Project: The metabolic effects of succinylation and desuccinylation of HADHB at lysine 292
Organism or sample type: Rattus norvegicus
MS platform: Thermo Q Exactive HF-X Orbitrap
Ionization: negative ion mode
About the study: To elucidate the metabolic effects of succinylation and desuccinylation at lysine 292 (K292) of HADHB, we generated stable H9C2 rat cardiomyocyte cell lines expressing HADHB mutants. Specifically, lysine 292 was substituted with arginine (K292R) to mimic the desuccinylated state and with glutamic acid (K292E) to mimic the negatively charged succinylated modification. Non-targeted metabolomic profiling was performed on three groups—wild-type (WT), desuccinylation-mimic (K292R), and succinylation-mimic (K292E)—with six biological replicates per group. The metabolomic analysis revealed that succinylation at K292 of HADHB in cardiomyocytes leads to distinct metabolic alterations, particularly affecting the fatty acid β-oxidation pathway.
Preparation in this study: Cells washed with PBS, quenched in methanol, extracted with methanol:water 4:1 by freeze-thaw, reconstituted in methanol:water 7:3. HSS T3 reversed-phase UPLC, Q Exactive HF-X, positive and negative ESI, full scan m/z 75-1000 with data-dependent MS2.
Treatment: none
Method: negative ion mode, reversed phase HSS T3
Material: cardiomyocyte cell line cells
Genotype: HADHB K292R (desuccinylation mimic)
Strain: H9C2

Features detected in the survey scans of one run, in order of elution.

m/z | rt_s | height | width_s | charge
419.0211 | 461 | 8.6e5 | 11 | -
408.1709 | 461 | 7.7e5 | 8 | -
412.1534 | 461 | 7.5e5 | 3 | -
452.9840 | 461 | 5.4e5 | 16 | -
336.2295 | 461 | 5.1e5 | 11 | -
559.0568 | 461 | 5.1e5 | 4 | -
399.2680 | 462 | 5.4e6 | 5 | 1
299.2580 | 462 | 4.6e6 | 5 | 1
149.0089 | 462 | 3.8e6 | 5 | -
391.2628 | 462 | 3.7e6 | 3 | 1
300.0261 | 462 | 2.5e6 | 6 | -
427.0521 | 462 | 2.4e6 | 8 | 1
719.1480 | 462 | 2.4e6 | 5 | 1
91.0208 | 462 | 2.2e6 | 6 | -
166.0398 | 462 | 1.7e6 | 6 | -
167.0368 | 462 | 1.1e6 | 5 | -
225.0616 | 462 | 7.9e5 | 8 | -
392.2333 | 462 | 6.8e5 | 16 | -
271.2095 | 462 | 5.6e5 | 12 | -
415.3062 | 463 | 6.5e6 | 5 | 1
325.2735 | 463 | 4.2e6 | 5 | 1
341.2699 | 463 | 2.0e6 | 11 | -
375.1841 | 463 | 1.8e6 | 4 | 1
443.0644 | 463 | 6.8e5 | 13 | -
384.3112 | 463 | 2.0e6 | 5 | 1
310.2204 | 463 | 1.7e6 | 4 | -
391.2337 | 464 | 2.1e6 | 11 | -
365.3413 | 464 | 1.9e6 | 5 | 1
250.1440 | 464 | 8.7e5 | 12 | -
381.2486 | 464 | 8.4e5 | 19 | -
301.0158 | 464 | 7.8e5 | 5 | -
353.3051 | 464 | 6.4e5 | 20 | -
402.2999 | 465 | 5.7e5 | 3 | -
335.1532 | 466 | 3.6e6 | 5 | 1
307.1216 | 466 | 3.5e6 | 4 | 1
387.1618 | 466 | 3.4e6 | 5 | 1
141.0159 | 466 | 7.8e5 | 11 | -
91.0210 | 466 | 4.7e6 | 3 | -
314.0776 | 466 | 4.0e6 | 5 | -
571.1119 | 466 | 3.6e6 | 4 | 1
297.0470 | 466 | 3.3e6 | 5 | 1
315.0743 | 466 | 2.3e6 | 5 | -
93.0002 | 466 | 1.9e6 | 5 | -
581.1016 | 466 | 6.7e5 | 8 | -
368.2804 | 466 | 5.8e5 | 4 | -
367.3207 | 466 | 5.5e5 | 18 | -
481.3295 | 467 | 1.7e6 | 2 | -
435.0601 | 467 | 1.4e6 | 6 | 1
329.2317 | 467 | 1.2e6 | 11 | -
282.2434 | 467 | 6.7e5 | 4 | -
790.5486 | 467 | 6.2e5 | 10 | -
119.0338 | 468 | 6.1e6 | 5 | -
84.0082 | 468 | 4.7e6 | 5 | -
90.0086 | 468 | 2.2e6 | 8 | -
121.0285 | 468 | 1.5e6 | 11 | -
135.0299 | 468 | 1.3e6 | 11 | -
414.2673 | 468 | 1.0e6 | 5 | -
341.3075 | 468 | 8.9e5 | 5 | -
302.2197 | 468 | 8.8e5 | 11 | -
112.0506 | 468 | 6.7e5 | 7 | -
94.0036 | 468 | 6.1e5 | 5 | -
233.1539 | 468 | 6.1e5 | 10 | -
108.0386 | 468 | 5.5e5 | 15 | -
179.0559 | 468 | 5.2e5 | 8 | -
373.0438 | 469 | 2.8e6 | 13 | 1
313.2381 | 469 | 1.4e6 | 7 | -
157.1223 | 469 | 9.7e5 | 5 | -
107.0242 | 469 | 9.1e5 | 10 | -
368.3168 | 469 | 7.8e5 | 5 | -
171.1384 | 469 | 7.4e5 | 11 | -
322.2745 | 469 | 5.6e5 | 4 | -
183.0665 | 469 | 5.4e5 | 10 | -
130.0400 | 469 | 3.3e6 | 5 | -
157.0512 | 469 | 2.6e6 | 8 | 1
293.2477 | 469 | 2.4e6 | 5 | 1
242.1761 | 469 | 1.7e6 | 5 | -
124.0505 | 469 | 1.3e6 | 14 | -
467.0327 | 469 | 1.1e6 | 8 | -
122.0352 | 469 | 9.5e5 | 11 | -
381.3360 | 469 | 9.0e5 | 5 | -
93.0082 | 469 | 7.8e5 | 7 | -
407.2488 | 470 | 2.9e6 | 11 | 1
104.0245 | 470 | 6.3e5 | 7 | -
340.2865 | 471 | 2.8e6 | 8 | 1
337.3112 | 471 | 1.9e6 | 5 | 1
571.4955 | 471 | 8.7e5 | 3 | -
766.5319 | 471 | 8.7e5 | 11 | -
132.0555 | 472 | 2.2e6 | 8 | -
601.4093 | 472 | 8.1e5 | 3 | -
383.3522 | 472 | 5.2e5 | 11 | -
422.2239 | 472 | 3.0e6 | 6 | 1
313.2756 | 472 | 2.2e6 | 6 | -
159.0668 | 472 | 1.7e6 | 9 | -
295.2280 | 472 | 1.7e6 | 7 | -
184.0623 | 472 | 1.1e6 | 7 | -
212.0936 | 472 | 9.0e5 | 9 | -
144.0559 | 472 | 7.3e5 | 9 | -
211.0730 | 472 | 6.4e5 | 7 | -
185.0824 | 472 | 5.8e5 | 11 | -
136.0505 | 472 | 5.5e5 | 10 | -
323.2579 | 473 | 3.5e6 | 4 | -
309.2426 | 473 | 2.4e6 | 4 | -
795.5134 | 473 | 1.5e6 | 10 | -
769.5015 | 473 | 1.5e6 | 5 | -
311.2587 | 473 | 1.5e6 | 5 | -
448.2752 | 473 | 1.3e6 | 6 | -
301.0157 | 473 | 1.3e6 | 12 | -
766.5429 | 473 | 1.2e6 | 8 | -
356.2253 | 473 | 1.2e6 | 6 | -
279.2693 | 473 | 1.1e6 | 4 | -
349.2414 | 473 | 1.1e6 | 5 | -
356.2632 | 473 | 1.1e6 | 11 | -
408.2421 | 473 | 1.1e6 | 6 | -
492.2999 | 473 | 1.1e6 | 8 | -
339.2529 | 473 | 9.7e5 | 4 | -
283.1110 | 473 | 8.4e5 | 15 | -
119.9749 | 473 | 8.3e5 | 9 | -
370.3004 | 473 | 8.1e5 | 7 | -
421.0185 | 473 | 8.0e5 | 7 | -
425.3623 | 473 | 7.3e5 | 4 | -
345.2085 | 473 | 7.0e5 | 8 | -
792.5563 | 473 | 5.2e5 | 8 | -
269.2113 | 474 | 4.1e6 | 11 | 1
339.2890 | 474 | 4.0e6 | 5 | -
315.2543 | 474 | 3.9e6 | 5 | -
355.1577 | 474 | 3.8e6 | 4 | 1
291.2102 | 474 | 3.1e6 | 5 | -
386.2723 | 474 | 1.4e6 | 4 | -
369.3013 | 474 | 1.3e6 | 5 | -
375.2577 | 474 | 1.1e6 | 25 | -
416.2846 | 474 | 1.1e6 | 11 | -
790.5361 | 474 | 1.0e6 | 4 | -
293.2071 | 474 | 9.6e5 | 5 | -
428.2843 | 474 | 9.3e5 | 3 | -
475.3650 | 474 | 8.7e5 | 6 | -
472.3456 | 474 | 8.6e5 | 21 | -
354.2468 | 474 | 7.8e5 | 9 | -
432.2782 | 474 | 6.9e5 | 11 | -
422.2564 | 474 | 6.8e5 | 11 | -
329.2680 | 474 | 6.6e5 | 7 | -
87.0025 | 474 | 5.9e5 | 14 | -
760.5296 | 474 | 5.4e5 | 6 | -
795.1625 | 475 | 1.5e6 | 7 | 1
442.2642 | 475 | 1.3e6 | 4 | -
611.5255 | 475 | 1.2e6 | 4 | -
362.2836 | 475 | 1.2e6 | 5 | -
313.2192 | 475 | 9.7e5 | 10 | -
167.0368 | 475 | 9.3e5 | 8 | -
327.2885 | 475 | 8.7e5 | 8 | -
817.5023 | 475 | 8.2e5 | 5 | -
423.2593 | 475 | 7.5e5 | 12 | -
398.2721 | 475 | 7.0e5 | 3 | -
397.3315 | 475 | 5.6e5 | 6 | -
303.2317 | 475 | 5.7e6 | 9 | 1
269.2491 | 475 | 4.1e6 | 10 | 1
337.2753 | 475 | 2.7e6 | 7 | -
410.2027 | 475 | 1.9e6 | 6 | -
793.1681 | 475 | 1.6e6 | 7 | -
773.5279 | 475 | 1.2e6 | 10 | -
342.2101 | 475 | 8.0e5 | 7 | -
450.2898 | 475 | 7.3e5 | 14 | -
569.5114 | 476 | 4.4e6 | 4 | -
373.2957 | 476 | 3.0e6 | 4 | -
354.3008 | 476 | 1.5e6 | 5 | -
794.1639 | 476 | 1.4e6 | 6 | -
298.2208 | 476 | 1.3e6 | 5 | -
103.0024 | 476 | 6.0e5 | 14 | -
345.2463 | 476 | 5.2e5 | 13 | -
355.2838 | 477 | 4.1e6 | 5 | 1
371.0641 | 477 | 1.4e6 | 7 | -
166.0394 | 477 | 9.9e5 | 7 | -
593.3060 | 477 | 5.4e5 | 7 | -
537.4867 | 478 | 6.2e6 | 7 | 1
319.2640 | 478 | 3.7e6 | 4 | 1
413.2827 | 478 | 2.2e6 | 5 | -
721.1289 | 478 | 2.0e6 | 8 | 1
595.5306 | 478 | 1.9e6 | 4 | 1
341.3066 | 478 | 1.1e6 | 5 | -
573.4853 | 478 | 9.8e5 | 6 | -
298.0473 | 478 | 6.8e5 | 8 | -
300.0262 | 478 | 6.5e5 | 10 | -
585.0237 | 478 | 5.9e5 | 7 | -
395.2624 | 478 | 5.5e5 | 4 | -
317.2246 | 478 | 6.2e6 | 4 | 1
381.1726 | 478 | 1.5e6 | 3 | -
572.4833 | 478 | 1.5e6 | 9 | -
280.0153 | 478 | 6.7e5 | 4 | -
396.2670 | 478 | 6.2e5 | 11 | -
342.2678 | 478 | 5.9e5 | 11 | -
299.0439 | 478 | 5.5e5 | 11 | -
327.2535 | 479 | 4.4e6 | 5 | 1
341.2699 | 479 | 2.0e6 | 5 | -
392.2454 | 479 | 1.1e6 | 11 | -
282.4896 | 479 | 8.8e5 | 4 | -
351.2884 | 479 | 8.2e5 | 5 | -
775.5528 | 479 | 7.9e5 | 4 | -
351.1857 | 480 | 3.9e6 | 5 | -
489.2791 | 480 | 3.8e6 | 16 | 1
447.0627 | 480 | 8.3e5 | 27 | -
583.0388 | 480 | 7.9e5 | 21 | -
